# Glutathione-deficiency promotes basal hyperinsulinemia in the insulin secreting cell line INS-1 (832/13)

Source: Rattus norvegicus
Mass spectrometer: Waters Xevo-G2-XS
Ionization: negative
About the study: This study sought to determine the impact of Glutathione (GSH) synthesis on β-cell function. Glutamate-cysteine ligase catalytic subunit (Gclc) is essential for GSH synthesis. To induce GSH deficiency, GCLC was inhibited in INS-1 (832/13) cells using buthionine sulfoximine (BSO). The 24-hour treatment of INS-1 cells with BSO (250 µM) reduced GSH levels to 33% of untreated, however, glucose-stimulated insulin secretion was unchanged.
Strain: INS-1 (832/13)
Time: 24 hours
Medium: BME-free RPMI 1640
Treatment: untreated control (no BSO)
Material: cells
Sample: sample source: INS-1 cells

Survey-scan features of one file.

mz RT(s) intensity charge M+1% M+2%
777.886 278 8.4e3 1 20 22
1101.832 278 5.4e3 - - -
81.952 278 5.1e3 - - -
287.979 278 5.4e4 - - -
287.285 278 1.8e4 - - -
489.094 278 1.4e4 1 21 -
449.948 278 1.0e4 - - -
307.084 278 4.7e4 - - -
399.062 278 2.5e4 - - -
328.106 278 1.0e4 - - -
306.088 278 9.6e3 - - -
547.924 278 9.5e3 - - -
443.121 278 8.2e3 - - -
533.908 278 4.8e3 - - -
263.063 279 1.8e4 - - -
482.929 279 1.0e4 - - -
207.967 279 1.0e4 - - -
580.907 279 4.9e3 - - -
281.041 279 3.4e4 1 8 -
221.985 279 3.2e4 - - -
280.043 279 2.7e4 - - -
539.989 279 9.5e3 1 22 25
515.913 279 8.8e3 - - -
113.023 279 8.3e3 - - -
403.923 279 7.1e3 - - -
525.974 279 4.9e3 - - -
303.079 279 2.4e4 1 12 -
474.997 279 1.7e4 1 17 24
417.939 279 1.4e4 1 12 31
518.038 279 1.1e4 - - -
460.982 279 8.4e3 - - -
572.973 279 8.0e3 - - -
597.048 279 5.8e3 1 31 -
616.022 279 5.6e3 1 33 33
501.899 279 5.3e3 - - -
352.946 280 2.6e4 1 9 22
532.054 280 2.3e4 1 21 25
589.113 280 2.0e4 1 29 27
254.967 280 1.6e4 - - -
395.987 280 1.4e4 1 16 27
142.975 280 1.3e4 - - -
450.922 280 1.2e4 - - -
338.930 280 1.1e4 - - -
312.023 280 1.0e4 - - -
285.123 280 7.4e3 - - -
630.033 280 7.2e3 - - -
436.904 280 5.9e3 - - -
240.952 280 5.1e3 - - -
271.407 280 5.3e4 - - -
510.101 280 4.8e4 1 17 22
679.155 280 4.4e4 1 21 29
276.123 280 4.3e4 - - -
467.060 280 3.2e4 1 13 -
426.140 280 3.0e4 1 19 14
736.211 280 2.9e4 - - -
410.002 280 2.7e4 1 12 20
622.096 280 2.4e4 1 18 -
453.045 280 2.3e4 1 17 22
665.139 280 2.1e4 - - -
608.079 280 1.9e4 1 21 36
507.978 280 1.5e4 1 12 27
565.037 280 1.5e4 1 16 28
834.188 280 1.4e4 - - -
274.109 280 1.2e4 - - -
551.020 280 1.1e4 1 21 33
369.082 280 1.1e4 1 14 17
275.120 280 9.9e3 - - -
687.092 280 9.6e3 1 31 36
493.964 280 8.6e3 1 19 38
738.209 280 8.1e3 - - -
744.149 280 6.5e3 1 42 36
508.143 280 6.5e3 - - -
820.177 280 6.5e3 - - -
667.136 280 6.5e3 - - -
355.066 280 6.2e3 - - -
594.063 280 5.7e3 - - -
586.189 280 5.7e3 - - -
836.189 280 5.6e3 - - -
596.054 280 5.1e3 - - -
537.006 280 4.9e3 - - -
673.073 280 4.8e3 1 47 -
663.176 280 4.6e3 - - -
116.318 280 1.8e4 - - -
121.088 280 1.7e4 - - -
198.074 280 1.4e4 1 9 -
413.975 280 1.4e4 1 14 21
531.053 280 8.5e3 - - -
565.203 280 8.1e3 - - -
511.950 280 7.7e3 - - -
574.096 280 7.2e3 - - -
399.961 280 6.2e3 - - -
626.070 280 5.7e3 - - -
258.082 280 5.5e3 - - -
743.147 280 5.3e3 - - -
554.996 280 4.9e3 - - -
315.140 280 4.7e3 - - -
490.135 280 1.9e4 1 19 16
471.033 280 1.8e4 1 16 23
315.999 280 1.8e4 1 11 15
433.078 280 1.6e4 1 27 18
588.113 280 1.4e4 - - -
373.058 280 1.2e4 1 18 19
528.090 280 1.0e4 - - -
569.008 280 7.6e3 1 24 34
511.956 280 7.3e3 - - -
419.062 280 7.1e3 - - -
457.019 280 6.8e3 - - -
686.091 280 6.0e3 - - -
184.058 280 5.9e3 - - -
645.167 280 5.8e3 - - -
517.038 280 5.6e3 - - -
376.019 280 5.3e3 - - -
161.044 281 6.1e3 - - -
319.126 281 1.1e4 1 18 -
263.060 281 1.1e4 - - -
233.013 281 5.7e3 - - -
656.080 281 4.9e3 - - -
293.033 281 3.4e4 1 16 -
296.135 281 2.2e4 - - -
119.048 281 2.0e4 - - -
189.095 281 1.3e4 - - -
305.034 281 1.1e4 - - -
323.042 282 5.1e4 1 14 6
163.039 282 4.9e4 - - -
180.311 282 4.7e4 - - -
365.054 282 4.3e4 - - -
421.077 282 1.2e4 1 19 -
443.120 282 6.6e3 - - -
93.034 282 5.8e3 - - -
254.000 282 5.2e3 - - -
399.297 282 2.8e4 - - -
408.125 282 9.1e3 1 15 -
207.099 282 5.2e3 - - -
399.461 282 4.7e3 - - -
262.068 282 6.7e3 - - -
281.017 283 8.5e3 - - -
188.092 283 5.6e3 - - -
303.110 283 2.8e4 1 15 -
203.082 283 7.1e3 - - -
255.232 283 5.6e3 1 20 -
196.061 284 2.4e4 1 12 -
262.071 284 6.8e3 - - -
187.041 284 6.0e3 - - -
289.075 284 5.7e3 - - -
277.073 284 4.1e4 - - -
268.092 284 3.8e4 - - -
349.095 284 3.0e4 1 13 -
348.096 284 7.4e3 - - -
289.071 284 6.7e3 - - -
276.076 285 9.5e3 - - -
348.100 285 6.6e3 - - -
225.055 285 1.4e4 1 12 -
313.119 285 1.2e4 1 19 -
373.123 285 5.8e3 - - -
269.095 285 4.7e3 1 20 -
215.033 285 6.5e4 - - -
401.076 285 2.3e4 - - -
164.071 285 1.7e4 1 11 -
545.154 285 5.1e3 1 36 -
282.134 286 6.2e4 1 13 -
206.081 286 5.8e4 1 11 -
367.456 286 5.1e4 - - -
237.090 286 3.1e4 1 11 -
217.028 286 1.7e4 - - -
368.465 286 1.3e4 - - -
186.092 286 9.5e3 - - -
341.064 286 6.0e3 1 23 -
229.144 286 8.5e3 - - -
144.081 286 8.2e3 1 13 -
247.061 286 6.7e3 - - -
325.090 286 5.6e3 - - -
291.004 286 7.1e3 1 11 -
331.090 287 2.5e4 1 14 -
347.065 287 1.7e4 - - -
493.121 287 8.1e3 - - -
306.087 287 2.2e4 - - -
477.147 287 1.5e4 1 22 -
454.133 287 1.0e4 1 23 -
518.128 287 5.7e3 - - -
275.032 288 8.2e3 - - -
613.057 288 7.7e3 1 26 21
462.029 288 6.3e3 1 17 18
365.134 288 5.4e3 - - -
128.785 288 3.7e4 - - -
133.050 288 1.5e4 - - -
408.089 288 1.4e4 1 28 19
446.056 288 9.3e3 1 19 -
284.077 288 4.8e3 - - -
339.066 288 4.7e3 1 34 -
430.083 289 1.4e4 1 18 -
210.037 289 1.4e4 - - -
597.082 289 8.6e3 1 21 14
146.045 290 1.6e4 1 8 -
313.042 290 4.9e3 - - -
298.070 290 4.8e3 - - -
297.070 290 3.2e4 - - -
248.973 290 7.5e3 - - -
464.170 290 7.6e3 1 28 -
491.169 290 5.9e3 1 36 -
255.232 290 5.2e3 - - -
114.055 291 3.2e4 1 6 -
443.163 291 1.7e4 1 21 6
141.016 291 1.1e4 1 5 6
353.131 291 1.1e4 - - -
130.086 291 2.9e4 1 7 -
552.217 291 1.8e4 - - -
292.140 291 8.7e3 - - -
202.108 291 6.4e3 - - -
400.060 291 5.4e3 - - -
322.067 291 3.3e4 - - -
214.071 291 1.4e4 - - -
384.087 291 1.3e4 - - -
573.225 291 9.0e3 1 31 16
644.261 291 7.6e3 1 36 -
671.261 291 6.9e3 - - -
600.227 291 6.5e3 - - -
735.258 291 3.1e4 1 37 32
1033.309 291 2.0e4 1 35 36
1049.285 291 1.2e4 1 38 46
565.222 291 7.6e3 - - -
526.217 291 6.6e3 - - -
767.209 291 6.4e3 1 39 42
490.181 291 6.3e3 - - -
321.053 291 5.7e3 - - -
335.068 292 3.1e4 1 11 12
541.209 292 1.6e4 1 26 9
603.233 292 1.5e4 - - -
305.078 292 1.3e4 - - -
302.035 292 1.1e4 1 11 10
527.160 292 7.4e3 - - -
560.212 292 5.0e3 1 30 -
773.227 292 2.8e4 1 27 25
350.108 292 6.8e3 - - -
588.208 292 8.8e3 1 26 13
475.411 293 4.1e4 1 6 -
475.589 293 1.2e4 - - -
513.374 293 1.2e4 - - -
475.693 293 6.5e3 - - -
207.079 294 5.5e4 1 8 -
193.065 294 4.5e4 1 7 5
242.828 294 3.7e4 - - -
242.627 294 3.7e4 - - -
243.697 294 9.3e3 - - -
106.980 294 7.8e3 - - -
191.049 294 4.7e3 1 12 -
235.077 294 4.0e4 1 10 -
244.621 294 1.3e4 - - -
177.033 294 7.2e3 - - -
79.956 295 3.4e4 - - -
181.995 295 9.1e3 1 9 11
302.037 295 2.5e4 - - -
564.221 296 1.4e4 - - -
603.233 296 8.3e3 - - -
128.034 296 2.0e4 1 5 -
212.223 296 8.4e3 - - -
180.066 296 6.7e3 - - -
490.182 296 5.9e3 - - -
600.228 296 4.7e3 - - -
130.086 297 1.7e4 - - -
1099.340 297 1.4e4 1 35 -
573.224 297 7.3e3 1 32 -
372.146 297 6.5e3 - - -
499.578 297 6.5e3 - - -
644.262 297 5.9e3 - - -
671.263 297 5.0e3 - - -
839.256 297 4.9e4 1 28 17
462.187 297 3.1e4 - - -
333.073 297 2.2e4 - - -
921.261 297 1.9e4 1 31 -
295.050 297 1.8e4 1 11 35
341.076 297 1.4e4 - - -
201.024 297 1.0e4 - - -
384.089 297 9.7e3 - - -
257.057 297 9.1e3 - - -
292.140 297 8.0e3 1 14 -
376.149 297 6.4e3 - - -
319.420 297 5.1e4 - - -
307.077 297 4.1e4 - - -
374.141 297 1.4e4 - - -
505.081 297 1.3e4 - - -
134.046 297 1.1e4 - - -
423.079 297 1.0e4 - - -
302.080 297 6.6e3 - - -
753.073 298 1.7e4 1 20 -
587.085 298 9.0e3 - - -
669.090 298 8.0e3 - - -
671.072 298 6.9e3 - - -
198.074 298 6.2e3 - - -
917.078 298 2.5e4 1 25 -
999.085 298 2.4e4 - - -
835.074 298 2.3e4 - - -
413.003 298 7.8e3 - - -
1081.085 298 2.1e4 - - -
1163.093 298 1.9e4 - - -
495.002 298 8.9e3 - - -
1144.948 298 8.3e3 - - -
1062.946 298 7.7e3 - - -
696.953 298 6.5e3 - - -
912.956 298 6.2e3 - - -
546.959 298 4.8e3 - - -
980.945 298 4.7e3 - - -
642.980 299 6.8e4 1 12 5
874.975 299 4.2e4 1 20 7
792.972 299 3.7e4 1 15 7
710.969 299 3.0e4 1 15 -
560.977 299 2.8e4 1 11 10
1076.959 299 2.0e4 1 24 -
628.965 299 1.7e4 1 13 -
994.957 299 1.3e4 - - -
942.969 299 1.3e4 - - -
860.968 299 1.1e4 - - -
778.960 299 8.4e3 - - -
112.984 299 7.1e3 - - -
478.973 299 6.3e3 - - -
396.971 299 6.1e3 - - -
832.989 299 5.6e3 - - -
825.975 299 5.6e3 - - -
791.976 299 5.5e3 - - -
750.976 299 5.0e3 - - -
989.985 299 4.8e3 - - -
1090.978 299 3.3e4 1 22 13
1172.980 299 3.0e4 1 28 15
1008.974 299 2.1e4 1 23 24
1158.965 299 2.1e4 1 31 -
926.966 299 1.1e4 - - -
263.013 299 1.1e4 - - -
1024.968 299 9.8e3 - - -
246.981 299 5.6e3 - - -
907.979 299 5.3e3 - - -
1009.966 299 5.1e3 1 99 -
873.984 299 4.9e3 - - -
922.976 299 4.8e3 - - -
975.123 299 4.6e4 1 27 12
1057.126 299 2.5e4 1 32 14
59.014 299 2.0e4 - - -
577.004 299 1.1e4 - - -
890.999 299 8.9e3 - - -
444.985 299 5.3e3 - - -
955.989 299 5.0e3 - - -
276.991 300 6.1e4 - - -
956.983 300 4.0e4 1 23 13
1038.984 300 3.9e4 1 22 -
971.998 300 3.1e4 1 34 9
591.020 300 2.6e4 - - -
1139.131 300 1.7e4 1 31 17
291.180 300 1.5e4 - - -
194.988 300 1.1e4 - - -
890.990 300 1.0e4 - - -
1121.991 300 8.5e3 - - -
1188.977 300 8.3e3 - - -
1106.972 300 7.3e3 - - -
808.991 300 7.1e3 - - -
525.000 300 5.8e3 - - -
128.003 300 5.7e3 - - -
673.992 300 5.3e3 - - -
996.996 300 4.9e3 - - -
914.985 300 4.8e3 - - -
143.020 300 1.1e4 - - -
263.010 300 8.0e3 - - -
1078.997 300 4.9e3 - - -
823.004 301 1.5e4 - - -
741.002 301 1.2e4 - - -
1120.988 301 3.1e4 - - -
441.999 301 1.1e4 - - -
223.289 301 9.3e3 - - -
1002.014 301 5.5e3 - - -
306.202 301 1.6e4 - - -
1020.008 301 4.7e3 - - -
388.389 302 2.0e4 - - -
1137.006 302 1.2e4 - - -
619.141 302 9.4e3 3 174 -
1004.988 302 6.8e3 - - -
455.228 302 3.8e4 - - -
537.435 302 1.1e4 - - -
1086.988 302 8.9e3 - - -
607.007 302 7.8e3 - - -
1070.008 302 6.1e3 - - -
1166.016 302 5.8e3 - - -
770.014 302 2.6e4 - - -
210.007 302 9.2e3 - - -
1168.993 302 8.8e3 - - -
935.026 302 6.6e3 - - -
1002.002 302 6.4e3 - - -
1108.003 302 5.1e3 - - -
388.226 302 5.2e4 - - -
690.987 302 9.2e3 - - -
862.008 303 5.4e3 - - -
540.024 303 4.7e3 - - -
1102.013 303 5.9e3 - - -
1070.020 303 6.5e3 - - -
621.024 304 5.5e4 - - -
672.992 304 4.7e4 1 16 -
590.992 304 4.1e4 - - -
616.021 304 3.7e4 - - -
534.016 304 3.6e4 - - -
698.020 304 3.4e4 - - -
1136.004 304 2.9e4 - - -
754.994 304 2.7e4 1 21 -
452.015 304 2.7e4 - - -
919.000 304 2.5e4 1 26 -
